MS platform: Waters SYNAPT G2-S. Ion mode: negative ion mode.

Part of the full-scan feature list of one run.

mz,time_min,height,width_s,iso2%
438.185,6.58,9.8e2,9,-
421.189,6.58,9.1e2,10,-
445.207,6.58,7.0e2,27,-
350.165,6.58,5.6e2,7,-
484.230,6.58,5.1e2,7,-
285.171,6.58,4.4e2,39,-
296.616,6.58,4.3e2,15,-
318.139,6.58,3.6e2,11,-
403.234,6.59,4.3e3,6,-
225.149,6.59,3.2e3,4,-
299.096,6.59,2.0e3,11,-
397.060,6.59,1.5e3,7,-
237.110,6.59,1.2e3,7,-
455.191,6.59,1.1e3,7,-
399.158,6.59,7.9e2,7,-
279.160,6.59,7.4e2,12,-
351.109,6.59,5.3e2,11,-
227.129,6.62,5.3e3,5,-
162.023,6.62,2.2e3,5,-
268.156,6.62,1.8e3,8,-
403.197,6.62,1.2e3,13,-
357.149,6.62,1.1e3,7,-
415.098,6.62,9.8e2,6,-
380.179,6.62,8.9e2,11,-
527.041,6.62,8.5e2,22,-
199.134,6.62,8.0e2,14,-
432.226,6.62,7.9e2,8,-
343.141,6.62,7.5e2,16,-
341.197,6.62,5.4e2,23,-
358.170,6.62,5.3e2,11,-
237.149,6.62,4.0e2,17,-
317.105,6.62,3.5e2,10,-
269.139,6.64,3.5e3,5,-
367.140,6.64,2.5e3,8,-
225.113,6.64,2.5e3,5,-
404.175,6.64,1.9e3,9,-
266.140,6.64,1.8e3,6,-
251.129,6.64,1.7e3,5,-
264.127,6.64,1.5e3,7,-
459.224,6.64,1.3e3,6,-
385.087,6.64,1.0e3,5,-
469.204,6.64,8.6e2,15,-
430.202,6.64,7.9e2,5,-
314.106,6.64,7.5e2,5,-
460.234,6.64,7.2e2,8,-
325.201,6.64,6.0e2,9,-
395.205,6.64,5.1e2,5,-
555.046,6.64,5.1e2,50,-
449.140,6.64,4.9e2,13,-
376.180,6.64,3.3e2,10,-
270.171,6.66,5.0e3,4,-
351.149,6.66,3.8e3,3,-
509.277,6.66,2.8e3,5,-
513.140,6.66,2.5e3,9,-
345.228,6.66,2.4e3,6,-
193.035,6.66,1.2e3,10,-
423.206,6.66,1.0e3,7,-
367.213,6.66,7.2e2,21,-
269.176,6.66,5.8e2,9,-
283.191,6.66,5.2e2,19,-
395.172,6.66,4.4e2,14,-
535.054,6.66,4.2e2,36,-
313.060,6.66,3.7e2,9,-
402.171,6.67,3.6e3,5,-
271.155,6.67,2.4e3,4,-
365.162,6.67,1.4e3,5,-
157.123,6.67,1.3e3,4,-
297.171,6.67,1.3e3,15,-
373.259,6.67,7.5e2,4,-
293.139,6.67,5.4e2,15,-
441.177,6.67,5.0e2,11,-
447.207,6.67,4.0e2,10,-
155.107,6.67,4.0e2,4,-
347.189,6.67,3.4e2,8,-
312.143,6.69,2.6e3,5,-
379.144,6.69,2.3e3,6,-
425.218,6.69,1.0e3,4,-
273.170,6.69,9.7e2,6,-
209.118,6.69,9.6e2,4,-
467.229,6.69,9.2e2,4,-
275.095,6.69,7.3e2,5,-
297.041,6.69,7.2e2,10,-
405.214,6.69,6.2e2,7,-
363.146,6.69,4.0e2,7,-
513.268,6.69,3.9e2,9,-
254.140,6.71,4.7e3,6,-
539.324,6.71,4.1e3,3,-
267.160,6.71,2.6e3,4,-
513.072,6.71,2.1e3,38,-
509.241,6.71,2.0e3,5,-
411.132,6.71,1.9e3,6,-
319.123,6.71,1.7e3,13,-
263.129,6.71,1.3e3,4,-
368.154,6.71,8.0e2,7,-
443.193,6.71,7.9e2,15,-
391.153,6.71,5.4e2,13,-
243.160,6.71,5.1e2,6,-
383.208,6.71,4.7e2,25,-
447.227,6.71,4.6e2,14,-
284.151,6.71,3.9e2,5,-
369.155,6.71,3.8e2,11,-
204.981,6.71,3.3e2,16,-
305.161,6.72,5.1e3,6,-
417.214,6.72,3.5e3,6,-
429.214,6.72,3.3e3,5,-
376.998,6.72,1.6e3,11,-
400.180,6.72,1.1e3,5,-
419.227,6.72,9.8e2,4,-
300.127,6.72,8.5e2,10,-
439.195,6.72,8.4e2,15,-
278.140,6.72,7.2e2,5,-
241.144,6.72,6.8e2,9,-
280.119,6.72,5.8e2,6,-
456.169,6.72,5.7e2,6,-
369.228,6.72,4.1e2,35,-
313.074,6.72,3.4e2,7,-
197.154,6.74,4.7e3,4,-
265.144,6.74,2.7e3,4,-
356.154,6.74,2.0e3,6,-
377.175,6.74,1.8e3,6,-
276.127,6.74,1.2e3,4,-
542.034,6.74,6.9e2,32,-
366.196,6.74,6.7e2,4,-
551.252,6.74,6.6e2,4,-
317.069,6.74,5.4e2,6,-
275.005,6.76,2.8e3,11,14
425.182,6.76,2.1e3,6,-
294.171,6.76,1.1e3,6,-
283.154,6.76,8.3e2,10,-
257.176,6.76,5.2e2,20,-
471.259,6.76,3.4e2,13,-
525.036,6.78,5.1e3,65,-
345.156,6.78,2.8e3,5,-
403.234,6.78,2.7e3,5,-
268.156,6.78,2.6e3,5,-
332.154,6.78,1.6e3,6,-
421.245,6.78,1.6e3,4,-
363.218,6.78,1.6e3,6,-
231.033,6.78,1.3e3,13,-
248.129,6.78,1.0e3,10,-
239.129,6.78,9.2e2,6,-
289.022,6.78,8.3e2,11,-
390.195,6.78,6.8e2,8,-
357.153,6.78,5.8e2,11,-
279.127,6.78,5.4e2,6,-
339.181,6.78,4.9e2,20,-
315.182,6.78,3.9e2,8,-
485.240,6.78,3.8e2,8,-
363.149,6.80,3.4e3,6,-
385.150,6.80,1.5e3,5,-
409.188,6.80,1.4e3,9,-
495.225,6.80,1.2e3,4,-
443.230,6.80,1.1e3,8,-
371.209,6.80,1.0e3,9,-
588.213,6.80,8.5e2,23,-
391.177,6.80,8.0e2,6,-
526.286,6.80,7.7e2,6,-
551.327,6.80,4.4e2,16,-
343.085,6.80,4.2e2,5,-
283.061,6.82,4.6e3,9,-
270.171,6.82,3.0e3,6,-
157.087,6.82,2.2e3,10,-
314.106,6.82,1.8e3,7,-
599.346,6.82,1.2e3,5,-
251.096,6.82,9.4e2,13,-
359.187,6.82,9.4e2,5,-
288.001,6.82,4.1e2,7,-
255.160,6.84,5.7e3,6,-
341.160,6.84,4.6e3,4,-
294.111,6.84,3.0e3,6,-
429.214,6.84,2.7e3,4,-
257.082,6.84,1.8e3,5,-
215.128,6.84,1.8e3,8,-
397.221,6.84,1.4e3,6,-
395.139,6.84,1.3e3,6,-
454.154,6.84,1.1e3,4,-
361.142,6.84,9.9e2,11,-
211.134,6.84,8.0e2,5,-
323.149,6.84,7.9e2,6,-
925.483,6.84,7.6e2,6,-
360.189,6.84,5.7e2,7,-
318.138,6.84,5.7e2,8,-
195.069,6.84,4.6e2,14,-
371.244,6.84,4.1e2,11,-
453.175,6.84,3.4e2,10,-
439.199,6.86,4.9e3,5,-
330.139,6.86,4.1e3,5,-
427.071,6.86,2.9e3,6,-
349.166,6.86,2.7e3,16,-
213.150,6.86,2.7e3,7,-
162.023,6.86,2.7e3,4,-
347.166,6.86,2.1e3,5,-
417.214,6.86,2.1e3,4,-
268.038,6.86,1.1e3,11,-
281.046,6.86,1.0e3,5,-
296.186,6.86,8.2e2,9,-
955.461,6.86,5.9e2,13,-
229.164,6.86,4.3e2,5,-
386.165,6.86,4.0e2,12,-
527.031,6.86,4.0e2,16,-
